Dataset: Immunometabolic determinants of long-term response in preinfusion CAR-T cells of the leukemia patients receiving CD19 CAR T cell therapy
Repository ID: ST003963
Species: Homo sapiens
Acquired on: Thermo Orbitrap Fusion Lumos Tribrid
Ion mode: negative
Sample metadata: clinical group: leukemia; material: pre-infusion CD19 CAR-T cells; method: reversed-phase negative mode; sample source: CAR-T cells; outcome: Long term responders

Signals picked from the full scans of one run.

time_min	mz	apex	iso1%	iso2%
11.93	469.913	2.5e5	-	-
11.93	238.932	2.0e5	-	-
11.93	306.919	2.0e5	-	-
11.93	537.901	2.0e5	-	-
11.93	605.888	1.3e5	-	-
11.93	468.897	1.1e5	-	-
11.93	308.917	8.3e4	-	-
11.93	536.885	8.0e4	-	-
11.93	459.884	7.3e4	-	-
11.93	128.960	5.8e4	-	-
11.94	588.898	3.5e5	-	-
11.94	374.907	1.4e5	-	-
11.94	656.886	1.4e5	-	-
11.94	102.957	9.8e4	-	-
11.94	578.869	9.8e4	-	-
11.94	501.037	8.3e4	-	-
11.94	400.909	7.6e4	-	-
11.94	451.040	6.9e4	-	-
11.95	520.911	3.7e5	-	-
11.95	435.027	7.6e4	-	-
11.95	439.020	5.2e4	-	-
11.96	593.410	3.2e5	44	-
11.96	442.895	1.5e5	-	-
11.96	510.882	1.3e5	-	-
11.96	266.989	9.0e4	-	-
11.96	183.992	7.7e4	-	-
11.96	724.873	7.5e4	-	-
11.96	766.540	7.4e4	-	-
11.96	854.591	7.4e4	-	-
11.96	255.006	6.8e4	-	-
11.96	646.857	6.7e4	-	-
11.96	191.108	6.5e4	-	-
11.96	173.004	6.2e4	-	-
11.96	184.917	5.9e4	-	-
11.96	171.008	5.4e4	-	-
11.96	401.023	5.3e4	-	-
11.97	808.313	2.5e5	-	-
11.97	133.924	6.4e4	-	-
11.98	145.924	1.0e5	-	-
11.98	118.925	8.8e4	-	-
11.98	367.907	8.1e4	-	-
11.98	118.927	6.9e4	-	-
11.99	202.048	3.9e5	-	-
11.99	202.476	3.6e5	-	-
11.99	248.973	2.2e5	-	-
11.99	619.022	8.0e4	-	-
11.99	617.026	7.6e4	-	-
11.99	601.031	7.5e4	-	-
11.99	425.024	7.3e4	-	-
11.99	337.011	7.2e4	-	-
11.99	517.032	5.8e4	-	-
11.99	297.018	5.7e4	-	-
11.99	661.033	5.5e4	-	-
11.99	300.980	5.3e4	-	-
11.99	479.034	5.3e4	-	-
11.99	128.929	5.0e4	-	-
11.99	483.027	5.0e4	-	-
12.01	194.907	7.9e4	-	-
12.01	299.919	7.2e4	-	-
12.01	286.996	5.2e4	-	-
12.02	396.892	1.8e5	-	-
12.02	328.904	1.7e5	-	-
12.02	362.941	1.1e5	-	-
12.02	102.933	1.0e5	-	-
12.02	464.879	5.8e4	-	-
12.02	398.887	5.5e4	-	-
12.03	226.966	2.8e5	-	-
12.03	294.954	1.1e5	-	-
12.03	121.905	6.8e4	-	-
12.03	330.899	6.0e4	-	-
12.03	442.885	5.7e4	-	-
12.03	165.895	5.3e4	-	-
12.04	130.984	2.8e5	11	17
12.04	163.898	1.8e5	-	-
12.04	119.908	1.7e5	-	-
12.04	260.916	1.6e5	-	-
12.04	201.999	1.0e5	-	-
12.04	378.919	7.7e4	-	-
12.04	136.895	6.5e4	-	-
12.04	101.942	5.9e4	-	-
12.04	147.947	5.8e4	-	-
12.05	201.682	1.8e5	-	-
12.05	310.931	1.7e5	-	-
12.05	458.862	1.6e5	-	-
12.05	308.906	1.6e5	-	-
12.05	272.959	1.4e5	-	-
12.05	356.924	1.1e5	-	-
12.05	436.868	9.0e4	-	-
12.05	344.852	7.9e4	-	-
12.05	508.876	7.7e4	-	-
12.05	526.850	7.2e4	-	-
12.05	424.912	6.5e4	-	-
12.05	460.857	6.4e4	-	-
12.05	148.939	5.9e4	-	-
12.05	166.925	5.8e4	-	-
12.05	149.937	5.4e4	-	-
12.05	262.912	5.4e4	-	-
12.05	374.897	5.0e4	-	-
12.06	340.860	3.1e5	-	-
12.06	828.576	2.7e5	42	-
12.06	390.874	2.6e5	-	-
12.06	324.882	2.6e5	-	-
12.06	372.902	2.5e5	-	-
12.06	342.855	2.2e5	-	-
12.06	452.845	2.0e5	-	-
12.06	102.934	1.9e5	-	-
12.06	434.872	1.7e5	-	-
12.06	164.928	1.6e5	-	-
12.06	178.949	1.6e5	-	-
12.06	440.889	1.6e5	-	-
12.06	520.832	1.5e5	-	-
12.06	191.947	1.5e5	-	-
12.06	118.966	1.4e5	-	-
12.06	588.820	1.2e5	-	-
12.06	392.870	1.1e5	-	-
12.06	502.859	1.1e5	-	-
12.06	470.817	1.0e5	-	-
12.06	177.903	8.7e4	-	-
12.06	570.847	8.7e4	-	-
12.06	418.895	8.4e4	-	-
12.06	454.840	8.3e4	-	-
12.06	538.805	8.3e4	-	-
12.06	540.801	7.6e4	-	-
12.06	104.929	7.5e4	-	-
12.06	319.890	7.4e4	-	-
12.06	193.927	7.2e4	-	-
12.06	486.882	7.0e4	-	-
12.06	480.310	6.8e4	-	-
12.06	522.828	6.7e4	-	-
12.06	130.937	6.2e4	-	-
12.06	323.885	6.0e4	-	-
12.06	472.813	6.0e4	-	-
12.06	504.855	5.4e4	-	-
12.06	326.880	5.2e4	-	-
12.06	650.791	5.1e4	-	-
12.06	408.847	5.0e4	-	-
12.07	826.561	1.7e5	42	-
12.07	112.999	1.5e5	-	-
12.07	320.887	1.3e5	-	-
12.07	189.932	1.1e5	-	-
12.07	747.567	8.2e4	40	-
12.07	742.540	8.2e4	52	-
12.07	568.362	7.7e4	34	-
12.07	766.539	6.7e4	-	-
12.07	338.859	6.5e4	-	-
12.07	180.900	5.5e4	-	-
12.07	744.554	5.5e4	64	-
12.07	852.577	5.2e4	-	-
12.07	802.561	3.3e5	51	-
12.07	830.591	1.7e5	59	-
12.07	230.956	1.3e5	-	-
12.07	154.974	1.2e5	-	-
12.07	500.279	6.8e4	-	-
12.07	145.942	6.4e4	-	-
12.07	775.598	6.3e4	50	-
12.07	246.886	5.3e4	-	-
12.07	361.890	5.1e4	-	-
12.08	804.576	3.1e5	53	15
12.08	180.974	3.1e5	-	-
12.08	885.550	1.5e5	55	-
12.08	362.876	1.0e5	-	-
12.08	170.833	6.8e4	-	-
12.10	256.955	1.3e5	-	-
12.10	187.942	1.2e5	-	-
12.11	206.972	2.1e5	-	-
12.11	233.155	6.9e4	-	-
12.12	132.868	1.3e5	-	-
12.12	134.865	9.6e4	-	-
12.13	117.929	1.7e5	-	-
12.18	128.035	1.1e5	9	-
12.18	202.476	7.1e4	-	-
12.19	201.686	6.9e4	-	-
12.22	121.045	9.5e4	-	-
12.22	129.936	5.8e4	-	-
12.23	117.019	8.0e4	-	-
12.23	129.019	6.8e4	-	-
12.23	197.964	6.3e4	-	-
12.24	202.055	8.4e4	-	-
12.24	111.020	7.5e4	-	-
12.26	178.978	9.0e4	-	-
12.28	128.035	1.0e5	-	-
12.33	202.057	8.4e4	-	-
12.34	125.873	1.5e5	-	-
12.34	243.899	1.4e5	-	-
12.35	265.851	6.5e4	-	-
12.35	119.947	5.7e4	-	-
12.36	219.846	1.7e5	-	-
12.36	221.842	1.1e5	-	-
12.37	257.819	3.6e5	-	-
12.37	255.822	3.5e5	-	-
12.37	215.868	3.0e5	-	-
12.37	259.816	1.2e5	7	13
12.37	189.870	5.4e4	-	-
12.38	127.871	1.7e5	-	-
12.38	164.837	1.5e5	-	-
12.38	163.847	1.0e5	-	-
12.39	209.834	3.5e5	-	-
12.39	179.841	2.5e5	-	-
12.39	193.816	2.3e5	-	-
12.39	181.838	2.3e5	-	-
